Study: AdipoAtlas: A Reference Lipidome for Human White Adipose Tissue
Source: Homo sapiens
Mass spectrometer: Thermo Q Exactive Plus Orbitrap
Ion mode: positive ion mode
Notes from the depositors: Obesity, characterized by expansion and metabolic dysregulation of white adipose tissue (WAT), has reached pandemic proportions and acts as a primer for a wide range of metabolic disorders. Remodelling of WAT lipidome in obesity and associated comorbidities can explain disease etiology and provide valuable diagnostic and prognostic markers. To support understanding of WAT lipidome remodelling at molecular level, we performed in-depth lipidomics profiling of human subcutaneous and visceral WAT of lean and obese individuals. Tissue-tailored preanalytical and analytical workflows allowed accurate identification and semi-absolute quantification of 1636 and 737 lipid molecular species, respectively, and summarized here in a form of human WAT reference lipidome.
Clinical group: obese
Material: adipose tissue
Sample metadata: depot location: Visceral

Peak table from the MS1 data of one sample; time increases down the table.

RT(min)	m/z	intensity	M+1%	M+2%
23.24	125.986	7.2e5	-	-
23.25	851.700	1.1e6	25	-
23.26	847.747	5.7e5	-	-
23.29	164.013	6.8e5	-	-
23.30	159.011	3.1e6	-	-
23.30	177.055	3.2e6	-	-
23.30	121.122	1.9e6	-	-
23.31	901.725	5.1e6	66	22
23.31	214.095	1.4e6	9	-
23.31	917.699	1.2e6	62	-
23.32	223.096	1.8e6	-	-
23.33	214.084	1.8e6	-	-
23.35	780.707	1.0e6	51	-
23.36	806.723	1.4e6	-	-
23.37	141.000	5.5e6	-	-
23.38	807.726	8.4e5	29	-
23.38	946.785	6.4e5	78	-
23.38	873.763	5.8e5	-	-
23.39	832.738	1.8e6	59	-
23.39	891.683	1.5e6	57	-
23.39	921.773	9.3e5	-	-
23.39	811.678	6.5e5	68	29
23.42	223.096	1.5e6	-	-
23.43	920.769	1.4e6	-	-
23.43	837.694	9.8e5	58	-
23.43	925.725	8.8e5	65	-
23.44	226.951	3.6e6	-	-
23.47	144.982	3.3e6	-	-
23.47	885.773	5.2e5	-	-
23.48	863.709	9.2e5	61	22
23.51	700.627	2.5e6	-	-
23.51	858.754	1.7e6	70	21
23.51	928.744	1.1e6	36	-
23.51	705.582	9.6e5	-	-
23.51	884.769	7.3e5	-	-
23.52	177.055	3.0e6	-	-
23.54	701.630	1.1e6	22	-
23.56	212.074	2.5e6	-	-
23.56	159.030	1.2e6	9	-
23.56	799.678	4.3e6	53	17
23.56	927.741	1.7e6	-	-
23.56	841.667	1.7e6	58	-
23.56	948.800	1.3e6	65	-
23.56	815.652	7.3e5	63	-
23.56	537.488	5.8e5	-	-
23.56	683.600	5.7e5	-	-
23.58	215.089	2.0e6	-	-
23.58	214.095	1.7e6	-	-
23.60	121.122	2.0e6	-	-
23.62	924.791	1.2e6	-	-
23.62	867.683	1.6e6	55	15
23.62	523.472	6.5e5	-	-
23.62	521.456	5.7e5	45	-
23.62	549.487	4.8e5	40	-
23.65	773.662	4.9e5	-	-
23.66	141.000	5.6e6	-	-
23.68	850.766	7.0e5	14	-
23.68	846.796	5.0e5	-	-
23.69	876.781	6.0e5	-	-
23.70	214.084	2.0e6	-	-
23.71	159.030	1.2e6	-	-
23.73	102.092	3.8e6	-	-
23.74	920.717	6.7e5	-	-
23.75	945.711	4.7e5	59	-
23.76	893.699	2.2e6	55	-
23.76	118.065	1.7e6	-	-
23.77	160.023	9.0e5	-	-
23.78	177.055	2.5e6	-	-
23.79	214.085	2.1e6	-	-
23.80	214.085	1.8e6	-	-
23.81	177.055	2.9e6	-	-
23.81	919.715	1.1e6	-	-
23.81	949.804	7.9e5	-	-
23.83	214.095	1.9e6	-	-
23.84	922.785	3.8e6	61	-
23.85	144.982	2.7e6	-	-
23.86	141.000	5.6e6	-	-
23.87	159.011	3.1e6	-	-
23.88	808.738	3.5e6	54	16
23.88	214.085	1.6e6	-	-
23.88	927.740	8.9e5	78	-
23.88	118.065	1.6e6	-	-
23.89	121.123	1.9e6	-	-
23.89	839.709	1.5e6	61	18
23.90	836.760	1.1e6	22	-
23.91	886.785	3.4e6	63	19
23.91	865.725	2.5e6	54	21
23.91	891.740	9.7e5	73	19
23.91	813.694	8.3e5	55	-
23.91	782.723	7.0e5	59	14
23.93	881.699	5.7e5	61	21
23.94	141.000	5.6e6	-	-
23.94	217.089	1.4e6	-	-
23.95	223.096	1.6e6	-	-
23.96	226.951	3.4e6	-	-
23.96	149.023	2.6e6	-	-
23.96	114.092	1.6e6	-	-
23.96	160.023	8.9e5	-	-
23.96	362.926	6.4e5	-	-
23.97	177.055	2.9e6	-	-
23.97	236.071	1.4e6	-	-
23.98	144.982	2.8e6	-	-
23.98	158.964	8.3e5	-	-
23.98	216.923	7.3e5	-	-
23.99	929.756	4.5e6	61	22
23.99	950.816	2.7e6	64	22
23.99	102.092	2.4e6	11	-
23.99	955.772	1.0e6	63	19
23.99	945.730	9.5e5	65	-
23.99	288.922	6.0e5	-	-
24.01	430.914	6.2e5	-	-
24.01	102.754	4.9e5	-	-
24.02	214.084	2.1e6	-	-
24.04	214.095	1.9e6	-	-
24.04	121.122	1.8e6	-	-
24.05	159.030	1.3e6	-	-
24.07	855.731	1.6e6	-	-
24.07	921.710	5.3e5	-	-
24.09	849.815	4.9e5	-	-
24.10	854.728	4.6e6	-	-
24.10	100.087	4.0e6	-	-
24.10	869.699	1.4e6	66	-
24.11	100.087	1.7e6	-	-
24.11	103.112	7.9e5	-	-
24.12	921.730	1.1e6	59	-
24.13	907.762	1.4e6	-	-
24.13	550.491	5.3e5	-	-
24.13	232.119	1.1e6	-	-
24.13	900.847	6.2e5	-	-
24.13	829.715	5.5e5	-	-
24.15	848.812	8.4e5	-	-
24.16	577.518	7.6e5	58	-
24.16	929.833	4.7e5	-	-
24.17	601.519	9.2e5	-	-
24.18	100.088	5.9e6	-	-
24.18	100.199	3.9e6	-	-
24.18	100.198	1.5e6	-	-
24.18	549.487	1.4e6	-	-
24.18	575.503	1.2e6	39	-
24.18	100.311	1.1e6	-	-
24.18	874.749	9.3e5	62	19
24.18	875.744	8.9e5	20	-
24.18	523.472	8.7e5	36	-
24.18	602.522	5.9e5	-	-
24.18	874.728	4.8e5	-	-
24.20	100.076	5.4e6	-	-
24.20	827.709	2.9e6	66	-
24.20	798.745	1.5e6	24	-
24.20	947.727	7.6e5	-	-
24.20	218.694	7.2e5	18	-
24.20	857.759	4.7e5	-	-
24.21	215.096	5.7e5	-	-
24.23	141.000	4.9e6	-	-
24.24	797.741	5.5e6	-	-
24.24	948.731	6.3e5	26	-
24.25	895.714	2.2e6	70	-
24.26	102.092	3.1e6	-	-
24.27	801.694	5.8e5	-	-
24.27	897.722	5.2e5	-	-
24.28	100.087	8.9e5	-	-
24.30	214.085	1.9e6	-	-
24.31	141.000	5.6e6	-	-
24.32	214.095	1.6e6	-	-
24.33	177.055	2.7e6	-	-
24.35	890.807	1.2e6	-	-
24.37	118.065	1.7e6	-	-
24.37	214.095	1.6e6	-	-
24.38	214.085	1.9e6	-	-
24.38	103.956	4.9e5	-	-
24.39	177.055	3.0e6	-	-
24.39	864.792	2.3e6	-	-
24.39	952.832	1.6e6	-	-
24.39	145.017	6.7e5	-	-
24.41	121.123	2.1e6	-	-
24.41	953.835	1.2e6	37	-
24.41	200.074	7.3e5	-	-
24.41	865.795	6.1e5	-	-
24.41	884.718	5.4e5	38	-
24.42	114.092	1.5e6	-	-
24.42	159.030	1.3e6	-	-
24.43	914.816	7.6e5	70	24
24.44	836.770	5.7e6	62	17
24.44	867.740	3.7e6	60	20
24.44	931.772	1.5e6	72	26
24.44	894.759	1.1e6	-	-
24.44	883.714	8.8e5	-	-
24.44	957.787	5.4e5	64	34
24.45	214.095	1.7e6	-	-
24.46	141.000	5.8e6	-	-
24.46	214.084	1.9e6	-	-
24.47	149.023	2.7e6	-	-
24.47	216.923	7.4e5	-	-
24.49	177.055	2.8e6	-	-
24.49	841.725	2.1e6	62	16
24.49	857.699	5.2e5	56	22
24.50	158.964	9.1e5	-	-
24.51	893.756	1.7e6	-	-
24.51	810.754	9.7e5	51	-
24.52	288.922	6.6e5	-	-
24.52	226.951	3.6e6	-	-
